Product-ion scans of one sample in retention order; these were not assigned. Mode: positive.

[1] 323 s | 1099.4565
739.3254: 4
859.3817: 6
860.3732: 4
919.3991: 9
920.3969: 4
979.4085: 7
980.4227: 4
1039.4446: 8
1040.4474: 4
1099.4553: 100

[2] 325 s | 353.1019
105.0322: 2
123.1119: 1
143.0105: 2
149.0631: 3
233.0785: 100
234.0828: 13
261.2173: 4
298.1820: 2
351.2968: 2
353.0995: 76

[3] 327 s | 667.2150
233.0779: 5
337.1049: 100
338.1091: 19
339.1138: 2
339.2514: 11
340.2545: 2
353.0967: 10
355.2128: 2
373.2243: 6
664.3354: 2

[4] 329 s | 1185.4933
503.2780: 5
765.3476: 5
885.3909: 6
945.4113: 7
1005.4423: 7
1065.4464: 14
1066.4452: 9
1125.4766: 12
1126.4799: 7
1185.4949: 100

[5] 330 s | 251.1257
79.0645: 10
149.0251: 9
165.0734: 7
182.1615: 7
185.0459: 8
198.1162: 10
200.9215: 9
229.0357: 9
235.2070: 10
251.1278: 100

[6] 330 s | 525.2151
177.1293: 3
191.0691: 3
193.1537: 3
261.1064: 9
305.0966: 9
409.1236: 7
507.3616: 3
522.3118: 3
523.3218: 4
525.2081: 100

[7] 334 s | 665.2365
149.0591: 1
337.1042: 47
338.0755: 1
338.1117: 12
339.1092: 2
351.0288: 2
351.1208: 100
352.1239: 25
353.1214: 3
663.3408: 2

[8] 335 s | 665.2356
335.1248: 2
335.2206: 1
337.1053: 65
338.1069: 13
339.1068: 2
339.1797: 1
351.1198: 100
352.1233: 19
353.1270: 5
663.3298: 1

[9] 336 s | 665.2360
335.1242: 3
337.1041: 78
338.1087: 17
339.1090: 2
351.1205: 100
352.1240: 22
353.1249: 4
663.4255: 2

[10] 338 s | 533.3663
149.0597: 11
155.0959: 2
307.1203: 5
341.1747: 2
530.1488: 3
530.2969: 2
531.2935: 5
531.3162: 6
531.3690: 15
533.3716: 100

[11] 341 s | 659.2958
114.0347: 2
215.0467: 2
289.1228: 2
337.1026: 16
338.1116: 3
345.1810: 100
346.1832: 21
347.1891: 3
379.1210: 2
657.3677: 2

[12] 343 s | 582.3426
162.0547: 52
190.0486: 10
191.0594: 12
208.0607: 100
209.0638: 15
267.1582: 9
337.1032: 14
357.2734: 10
579.3511: 41
580.3486: 14

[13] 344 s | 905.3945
184.0733: 8
209.1337: 7
333.1189: 7
467.2055: 7
545.2632: 7
605.3187: 8
845.3826: 15
846.3727: 10
903.5190: 9
905.3828: 100

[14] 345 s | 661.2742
235.0271: 8
291.0984: 14
337.1036: 43
338.1105: 8
345.1808: 8
346.1757: 5
347.1600: 100
348.1575: 5
659.3710: 8
659.4179: 5

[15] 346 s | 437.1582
82.0772: 7
84.0843: 7
126.1046: 9
184.0698: 7
291.1623: 9
353.1968: 8
435.2297: 8
435.2597: 10
435.2952: 7
437.1565: 100

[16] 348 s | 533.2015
105.0337: 14
163.0740: 14
197.0132: 4
215.0222: 2
362.1283: 100
363.1295: 11
364.1237: 2
399.1114: 2
503.1376: 18
504.1391: 6

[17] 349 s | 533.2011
105.0333: 21
163.0746: 9
197.0123: 3
362.1293: 100
363.1301: 10
364.1407: 3
503.1378: 21
504.1403: 5
521.1496: 3
531.3726: 6

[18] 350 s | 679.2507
337.1043: 100
338.1080: 19
339.1078: 3
365.1358: 59
366.1388: 14
367.1434: 3
676.4015: 5
676.9045: 4
677.4092: 1

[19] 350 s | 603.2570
229.1415: 4
233.1836: 4
261.1086: 100
262.1129: 11
276.1422: 4
365.1352: 96
366.1395: 31
433.2111: 5
549.4492: 4
600.4149: 5

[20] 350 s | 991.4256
131.0868: 20
149.0555: 10
149.1425: 11
317.1294: 16
600.1154: 10
631.3026: 11
751.3359: 12
931.3986: 16
932.3900: 11
991.4261: 100

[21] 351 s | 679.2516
337.0235: 1
337.1044: 100
338.1069: 20
339.1120: 3
365.1367: 57
366.1381: 12
367.1418: 2
676.4056: 3
676.9084: 3
677.4128: 2

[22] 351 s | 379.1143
105.0333: 23
106.0382: 3
111.0800: 2
121.1007: 1
162.9248: 2
163.0753: 100
164.0795: 17
319.1588: 2
377.2536: 2
379.1174: 70

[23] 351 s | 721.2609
163.0754: 28
164.0789: 3
365.1366: 100
366.1397: 19
367.1421: 4
379.1155: 53
380.1199: 9
381.1113: 2
718.4804: 1

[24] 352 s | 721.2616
163.0743: 21
164.0789: 4
227.1250: 2
365.1367: 100
366.1373: 26
367.1426: 3
379.1152: 50
380.1209: 7
381.1149: 2
718.4485: 2

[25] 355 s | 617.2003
87.0429: 16
133.0793: 10
155.0991: 10
302.0633: 9
337.1006: 9
365.1373: 12
366.1459: 11
593.2390: 9
614.4257: 10
617.1987: 100

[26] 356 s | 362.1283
105.0336: 20
163.0754: 100
164.0789: 15
165.0807: 1
197.0136: 2
215.0239: 2
301.1093: 3
362.1299: 12

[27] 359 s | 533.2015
105.0332: 12
149.0603: 6
163.0751: 22
197.0139: 4
362.1285: 100
363.1320: 12
399.1107: 6
503.1377: 13
504.1448: 4
521.1441: 4

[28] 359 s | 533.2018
105.0333: 7
163.0753: 14
197.0125: 3
215.0236: 3
301.1094: 3
362.1284: 100
363.1302: 12
399.1119: 6
503.1374: 10
504.1414: 3

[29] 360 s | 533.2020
105.0333: 6
163.0755: 13
197.0136: 3
301.1100: 4
362.1281: 100
363.1314: 11
399.1131: 7
503.1389: 12
504.1432: 4
521.1497: 4

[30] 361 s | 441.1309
89.0604: 2
101.0714: 24
105.0332: 15
163.0755: 100
164.0773: 10
165.0800: 2
167.1104: 2
343.1521: 7
355.2284: 2
382.1801: 2

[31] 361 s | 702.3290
163.0757: 30
164.0787: 3
243.0999: 1
343.1543: 11
344.1583: 2
360.1805: 2
365.1366: 100
366.1396: 3

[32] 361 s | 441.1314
93.0698: 5
101.0712: 28
105.0322: 10
107.0881: 3
163.0754: 100
164.0754: 6
165.0821: 3
343.1581: 10
344.1577: 3
439.2911: 3

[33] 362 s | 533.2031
105.0336: 11
163.0756: 16
197.0125: 4
215.0225: 4
362.1288: 100
363.1319: 14
399.1109: 9
503.1397: 13
504.1464: 4
521.1492: 8

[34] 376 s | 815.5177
89.0585: 1
199.0940: 1
287.1472: 1
729.3983: 2
811.5664: 4
812.3818: 1
812.5659: 2
813.0114: 1
813.5004: 2
815.5137: 100

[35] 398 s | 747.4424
177.0302: 1
179.0681: 3
259.0341: 2
315.0975: 4
333.1060: 2
371.1590: 1
389.1689: 5
445.2333: 100
446.2361: 22
447.2400: 3

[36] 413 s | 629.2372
163.0746: 3
177.1115: 3
261.1137: 18
262.1096: 3
325.2007: 10
337.1057: 3
409.1278: 16
507.2030: 7
611.4731: 2
629.2385: 100

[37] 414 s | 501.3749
89.0577: 2
99.0235: 1
155.0076: 1
205.1167: 1
498.2772: 1
498.3217: 3
499.0851: 1
499.2914: 3
499.3761: 28
501.3789: 100

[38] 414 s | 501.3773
117.0926: 1
182.1063: 1
493.8589: 2
498.2776: 3
498.3169: 1
498.3635: 1
498.4612: 1
499.3024: 2
499.3762: 23
501.3761: 100

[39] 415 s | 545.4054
121.1012: 2
163.0713: 1
227.1251: 2
245.1502: 2
337.1079: 5
355.2793: 2
512.3585: 2
543.3342: 3
543.3804: 3
545.4024: 100

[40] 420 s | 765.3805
109.1016: 3
337.1054: 32
338.1095: 4
451.1895: 3
451.2667: 100
452.2697: 19
453.2840: 6
761.5281: 3
761.5884: 4
763.4803: 11

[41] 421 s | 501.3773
89.0631: 1
133.1000: 1
155.0074: 1
173.0204: 1
325.1899: 1
493.3360: 1
499.2641: 1
499.3062: 1
499.3716: 18
501.3753: 100

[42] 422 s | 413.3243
95.0867: 1
101.0683: 1
147.1163: 1
149.1276: 1
161.0923: 1
313.1480: 1
315.1079: 1
395.3249: 1
411.3643: 31
413.3246: 100

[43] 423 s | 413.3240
119.0837: 1
149.0612: 4
163.1465: 2
177.1317: 2
191.1094: 1
245.2188: 1
275.2706: 2
411.2676: 1
411.3588: 26
413.3232: 100

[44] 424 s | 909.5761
87.0445: 6
337.1019: 7
905.5136: 6
905.6112: 6
905.9858: 14
906.4537: 6
906.4995: 10
907.5431: 11
907.5779: 12
909.5739: 100

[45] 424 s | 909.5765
171.1092: 10
177.0949: 9
818.5649: 11
864.5751: 15
905.6243: 18
906.5070: 11
906.6262: 9
906.9977: 11
907.5586: 18
909.5796: 100

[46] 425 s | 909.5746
449.3263: 9
507.3351: 6
805.5283: 7
863.5907: 12
905.5509: 14
906.0051: 12
906.5632: 9
907.5596: 20
907.6304: 10
909.5758: 100

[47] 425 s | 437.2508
146.1012: 13
159.1199: 12
235.2124: 12
239.0602: 12
239.1512: 12
375.3396: 14
377.2769: 13
385.3119: 12
435.2935: 16
437.2525: 100

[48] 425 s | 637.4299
325.2002: 80
326.1938: 11
337.1028: 73
338.0992: 12
633.4511: 25
634.4547: 81
635.3632: 13
635.4055: 21
635.4492: 22
637.4315: 100

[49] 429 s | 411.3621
89.0570: 5
113.1028: 6
195.1304: 12
213.1665: 7
227.1304: 9
329.1013: 6
385.1096: 6
393.3493: 11
409.2579: 9
411.3646: 100

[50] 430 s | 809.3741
131.0877: 7
184.0744: 18
337.1093: 40
338.1008: 11
493.3344: 17
495.2546: 100
496.2589: 26
806.5410: 13
807.4972: 8
807.5458: 8

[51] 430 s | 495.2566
89.0236: 7
117.0939: 7
385.1472: 19
441.2149: 37
442.2147: 7
475.2916: 10
479.4063: 8
492.3502: 7
493.3328: 34
495.2577: 100

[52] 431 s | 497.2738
365.1996: 1
385.1482: 5
441.2081: 14
442.2173: 2
494.3510: 1
494.5645: 1
495.2563: 9
495.3316: 6
495.5626: 2
497.2732: 100

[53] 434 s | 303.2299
80.0473: 21
97.1007: 34
145.0889: 38
153.1302: 16
201.1529: 16
202.1471: 28
217.9586: 17
251.2269: 23
283.2652: 16
303.2312: 100

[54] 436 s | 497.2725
227.1318: 2
245.1361: 2
385.1508: 6
441.2125: 11
442.2122: 5
479.3896: 2
494.5694: 5
495.2556: 4
495.3494: 3
497.2728: 100

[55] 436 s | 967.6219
193.0496: 6
509.3619: 7
651.3234: 7
778.5831: 7
921.6005: 8
922.6335: 11
963.6567: 7
964.6182: 8
965.6194: 10
967.6185: 100

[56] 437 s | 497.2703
177.1120: 6
245.1404: 4
311.2638: 4
385.1451: 6
441.2087: 15
442.2202: 4
494.5674: 9
495.2585: 14
495.3382: 4
497.2727: 100

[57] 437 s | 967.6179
87.0436: 9
119.0859: 6
199.0684: 5
512.7823: 6
709.4666: 6
921.6150: 11
922.6254: 7
963.6716: 7
965.5697: 10
967.6165: 100

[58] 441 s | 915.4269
179.0692: 5
259.0358: 5
315.0977: 11
499.2395: 2
527.2412: 3
545.2543: 4
601.3125: 100
602.3147: 34
603.3152: 5
912.6332: 2

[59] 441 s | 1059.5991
179.0693: 4
259.0319: 3
315.0995: 12
471.1781: 3
499.2474: 3
527.2414: 6
545.2489: 6
601.3094: 100
602.3132: 36
603.3206: 8

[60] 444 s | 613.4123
117.0890: 10
186.1213: 6
233.1733: 5
431.1094: 5
593.3560: 5
609.9349: 6
610.3428: 7
610.4377: 5
611.3765: 5
613.4145: 100

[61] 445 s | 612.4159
117.0895: 5
157.0999: 5
186.1232: 6
215.1447: 7
233.1761: 4
273.1861: 6
274.1854: 4
595.3256: 6
609.3464: 8
612.4139: 100

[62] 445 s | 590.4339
108.0849: 29
117.0921: 95
175.1331: 100
176.1345: 28
204.1380: 26
233.1741: 43
323.1457: 27
379.2119: 28
397.2180: 43
533.2546: 29

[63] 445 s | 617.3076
179.0688: 5
259.0358: 4
269.1336: 10
315.0967: 10
317.1724: 2
401.2905: 3
561.2379: 5
614.4133: 6
615.4263: 6
617.3084: 100

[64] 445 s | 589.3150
108.0858: 23
117.0906: 54
175.1351: 22
204.1573: 12
233.1740: 22
323.1478: 15
397.2154: 11
533.2550: 10
586.8635: 12
589.3130: 100

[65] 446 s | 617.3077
167.0717: 3
269.1345: 8
315.0924: 7
333.1002: 4
337.1082: 3
389.1712: 6
599.4355: 3
614.4209: 7
615.4530: 10
617.3070: 100

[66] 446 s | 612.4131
117.0908: 5
179.0720: 4
180.9905: 4
186.1212: 4
209.0613: 6
215.1461: 8
233.1726: 3
273.1895: 3
609.3395: 8
612.4164: 100

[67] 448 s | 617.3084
179.0695: 5
259.0378: 6
269.1381: 5
315.0952: 8
401.2888: 4
613.9255: 5
614.4267: 5
615.4157: 5
615.4833: 4
617.3083: 100

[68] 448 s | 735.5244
365.1334: 9
617.3046: 9
705.5303: 10
731.4549: 15
732.4246: 10
732.4655: 29
733.4138: 9
733.4605: 15
733.4986: 13
735.5245: 100

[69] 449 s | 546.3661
177.0548: 47
179.0731: 23
207.0621: 21
223.0597: 64
251.0555: 93
269.0645: 21
325.1295: 33
381.1918: 100
382.1916: 31
455.2661: 44

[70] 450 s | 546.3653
177.0560: 43
179.0704: 17
223.0590: 84
241.0684: 15
251.0548: 75
269.0643: 22
325.1292: 35
381.1926: 100
382.1951: 15
455.2660: 57

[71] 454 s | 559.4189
207.1382: 7
227.1584: 3
309.2804: 4
323.2412: 3
553.3546: 8
556.3997: 6
557.2762: 3
557.3732: 7
557.4635: 7
559.4166: 100

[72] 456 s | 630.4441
108.0846: 20
117.0914: 100
175.1311: 31
186.1266: 28
215.1465: 28
273.1893: 30
331.2037: 21
619.8897: 17
620.4066: 31
627.4135: 37

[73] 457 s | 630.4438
81.0305: 42
99.0790: 32
117.0921: 70
175.1339: 100
186.1256: 66
233.1721: 38
244.1668: 50
619.3981: 45
619.9032: 59
620.4075: 37

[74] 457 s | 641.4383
117.0904: 8
175.1307: 5
215.1440: 6
244.1671: 6
255.1524: 4
325.2025: 7
337.1061: 11
638.9568: 7
639.4563: 14
641.4371: 100

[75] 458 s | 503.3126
227.1269: 11
243.0419: 11
245.1374: 21
313.2782: 20
373.1759: 25
429.2358: 14
430.2448: 7
483.3712: 13
501.3597: 10
503.3102: 100

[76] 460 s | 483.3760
83.0864: 2
125.0933: 1
153.1327: 1
171.1025: 2
189.1090: 3
217.1432: 2
480.5477: 2
481.2466: 2
481.3520: 100
483.3755: 93

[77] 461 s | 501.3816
125.0979: 15
171.1010: 15
189.1116: 14
227.1279: 79
245.1395: 77
246.1408: 12
313.2740: 100
314.2761: 22
483.3664: 51
484.3712: 13

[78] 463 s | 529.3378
151.0749: 39
195.0642: 24
223.0606: 20
245.1365: 43
251.0537: 100
252.0604: 35
269.0667: 58
325.1243: 52
381.1922: 50
527.3816: 23

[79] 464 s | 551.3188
313.2744: 3
377.1920: 2
421.1877: 3
449.2481: 3
477.2431: 4
495.2474: 5
548.5191: 3
549.2965: 6
549.3761: 12
551.3201: 100

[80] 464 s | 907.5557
89.0599: 3
331.2783: 3
337.1039: 4
357.2730: 3
415.3636: 4
445.3114: 3
459.3577: 3
904.5591: 4
905.5980: 5
907.5522: 100

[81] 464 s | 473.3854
83.0855: 12
85.1027: 12
217.1421: 53
239.2361: 30
307.1151: 11
313.2753: 100
314.2795: 19
455.3701: 76
456.3755: 36
471.3371: 24

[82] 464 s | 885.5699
323.0887: 5
331.1750: 5
445.3108: 6
489.3451: 8
533.3710: 15
577.3969: 5
864.5938: 6
882.5528: 10
883.5943: 6
885.5702: 100

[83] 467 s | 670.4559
81.0308: 5
147.1179: 5
291.2224: 6
365.1344: 8
667.4537: 16
667.5099: 18
667.9801: 12
668.4632: 11
668.5104: 10
670.4582: 100

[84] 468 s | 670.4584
101.0768: 3
117.0925: 11
175.1368: 4
301.1765: 3
648.8295: 4
667.4321: 8
667.5121: 9
667.9809: 14
668.5002: 18
670.4596: 100

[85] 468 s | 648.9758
117.0899: 39
137.1056: 8
175.1311: 34
233.1752: 18
337.1042: 100
338.1136: 15
645.4744: 10
646.4908: 10
647.3817: 10
647.4440: 9

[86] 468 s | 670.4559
117.0905: 9
175.1312: 4
215.1478: 3
244.1663: 5
659.4577: 4
667.4473: 6
667.5111: 16
667.9814: 7
668.4832: 8
670.4578: 100

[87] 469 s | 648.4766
99.0813: 17
108.0859: 26
117.0897: 57
118.0948: 14
175.1318: 97
204.1527: 19
233.1702: 26
291.2131: 24
337.1055: 100
338.1116: 15

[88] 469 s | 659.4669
99.0795: 19
101.0937: 13
117.0915: 100
175.1342: 46
186.1236: 22
215.1463: 37
233.1763: 31
273.1887: 19
389.2530: 24
505.3355: 22

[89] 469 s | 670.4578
117.0910: 10
175.1294: 6
186.1244: 9
215.1430: 5
273.1831: 6
325.2027: 4
667.5079: 12
667.9873: 9
668.4819: 9
670.4564: 100

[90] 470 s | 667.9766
117.0911: 24
175.1296: 17
215.1431: 18
244.1735: 22
365.1370: 15
447.2986: 17
563.3878: 14
665.4379: 100
666.4389: 46
667.9791: 31

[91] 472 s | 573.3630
165.0186: 23
183.0287: 25
193.0111: 10
211.0238: 27
239.0198: 12
257.0292: 100
258.0284: 12
313.0904: 22
443.2271: 21
499.2849: 19

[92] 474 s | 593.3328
87.0457: 12
206.0634: 7
257.0307: 11
537.2670: 20
539.2903: 8
575.4255: 9
575.4658: 7
590.4150: 9
591.4006: 27
593.3297: 100

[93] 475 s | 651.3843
87.0423: 22
188.9957: 21
207.0073: 37
232.9865: 21
278.9883: 58
337.1047: 100
521.2491: 19
522.2590: 20
577.3198: 44
649.4279: 23

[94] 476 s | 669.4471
185.1110: 9
325.1949: 7
401.2245: 7
425.3485: 9
665.5071: 7
666.4458: 18
666.5123: 12
666.9698: 14
667.4549: 21
669.4510: 100

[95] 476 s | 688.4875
117.0880: 74
195.1497: 30
233.1727: 43
271.2271: 31
346.2443: 29
479.2699: 42
531.3850: 44
633.2966: 29
685.4682: 48
688.4805: 100

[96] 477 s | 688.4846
117.0902: 68
175.1346: 38
215.1454: 55
233.1712: 35
255.1656: 27
291.2187: 34
479.2789: 27
497.2763: 24
685.4659: 40
688.4843: 100

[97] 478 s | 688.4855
81.0303: 61
117.0903: 100
186.1277: 48
197.0090: 42
215.1448: 88
233.1798: 54
479.2619: 44
497.2719: 47
685.4566: 35
688.4860: 35

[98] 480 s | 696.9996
117.0916: 70
175.1287: 42
186.1249: 59
233.1790: 42
244.1690: 42
302.2076: 48
621.4161: 31
688.4843: 44
695.4638: 36
697.0027: 100

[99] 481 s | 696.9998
117.0886: 100
175.1340: 54
186.1226: 53
215.1443: 53
244.1706: 40
273.1883: 38
563.3681: 42
621.4170: 38
693.4786: 46
697.0012: 63

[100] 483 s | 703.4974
365.1365: 6
401.2244: 6
699.4756: 29
699.8480: 5
699.9812: 100
700.4823: 73
700.9882: 31
701.4443: 9
701.5018: 12
703.4927: 32

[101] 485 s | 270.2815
95.0837: 3
99.1196: 4
193.1296: 4
221.0057: 4
230.1390: 3
235.1301: 3
254.2502: 6
255.1455: 3
270.2782: 100

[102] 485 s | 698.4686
87.0450: 13
157.1030: 10
215.1415: 9
243.1579: 10
244.1802: 9
688.4960: 11
695.4631: 30
695.9871: 11
696.4827: 21
698.4720: 100

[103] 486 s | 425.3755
95.0822: 34
121.1002: 33
135.1159: 32
137.1326: 34
149.1338: 45
161.1306: 47
203.1791: 42
205.1956: 42
377.2181: 30
425.3739: 100

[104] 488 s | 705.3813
117.0894: 26
361.1637: 14
365.1315: 14
384.3267: 37
401.3544: 17
665.5976: 15
666.5962: 19
702.4488: 13
703.5350: 30
705.3904: 100

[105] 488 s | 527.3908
95.0500: 11
129.0542: 13
201.1706: 12
227.1112: 13
341.3051: 17
499.3869: 14
511.4046: 19
525.2990: 17
525.4025: 15
527.3967: 100

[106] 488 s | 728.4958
117.0904: 7
233.1752: 7
724.6122: 11
724.9684: 11
725.4717: 10
725.5381: 10
725.6068: 10
726.0208: 22
726.5405: 15
728.5012: 100

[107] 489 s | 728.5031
117.0888: 6
175.1322: 8
357.2773: 9
724.5982: 4
724.9680: 4
725.3975: 6
725.6130: 5
726.0228: 22
726.5316: 11
728.5009: 100

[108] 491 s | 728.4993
117.0910: 5
215.1435: 4
273.1902: 5
505.3392: 3
621.4189: 3
724.9766: 3
725.4669: 5
726.0270: 13
726.5236: 10
728.5026: 100

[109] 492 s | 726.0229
99.0786: 19
117.0915: 45
175.1330: 27
244.1650: 21
273.1856: 19
722.4848: 25
723.3841: 48
724.4005: 30
724.4700: 38
726.0203: 100

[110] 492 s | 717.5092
81.0320: 39
101.0972: 24
117.0908: 100
157.1045: 25
175.1331: 43
186.1237: 49
215.1476: 55
233.1773: 23
244.1663: 52
273.1868: 38

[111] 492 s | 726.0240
117.0903: 39
175.1296: 38
233.1736: 27
302.2084: 27
389.2498: 36
723.3916: 82
723.4937: 37
723.5347: 30
724.4694: 63
726.0225: 100

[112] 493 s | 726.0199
175.1333: 30
244.1671: 18
273.1877: 19
331.2248: 19
447.2896: 19
563.3781: 19
723.3968: 100
724.4059: 32
724.4711: 58
726.0167: 70

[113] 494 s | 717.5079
99.0813: 42
117.0904: 99
175.1328: 86
186.1256: 64
215.1454: 78
244.1666: 100
273.1866: 52
389.2498: 62
447.2946: 44
505.3386: 53

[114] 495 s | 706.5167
108.0828: 48
115.0732: 33
117.0900: 96
175.1341: 100
233.1768: 87
305.0411: 28
333.0376: 56
365.1339: 53
703.4542: 45
703.5261: 29

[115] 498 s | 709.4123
175.1345: 4
233.1744: 4
337.1056: 4
365.1338: 14
579.2747: 4
653.3471: 5
706.4697: 6
707.3990: 45
707.4612: 7
709.4131: 100

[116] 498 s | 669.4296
87.0426: 20
165.0202: 11
200.1218: 8
258.1670: 6
325.2008: 8
337.2541: 6
666.9487: 40
667.4501: 19
667.5204: 7
669.4319: 100

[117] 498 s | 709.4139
233.1757: 4
337.1049: 4
365.1369: 4
579.2798: 3
651.3383: 2
653.3481: 8
654.3637: 2
707.4002: 33
707.4678: 8
709.4136: 100

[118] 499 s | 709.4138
117.0905: 2
365.1371: 4
366.1349: 2
579.2771: 3
651.3393: 4
653.3524: 6
654.3478: 3
707.3986: 51
707.4777: 4
709.4127: 100

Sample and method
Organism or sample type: Homo sapiens
Acquired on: maXis
Study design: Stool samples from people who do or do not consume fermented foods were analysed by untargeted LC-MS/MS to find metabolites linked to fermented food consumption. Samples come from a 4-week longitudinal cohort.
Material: feces
Project: Danone fermentation study
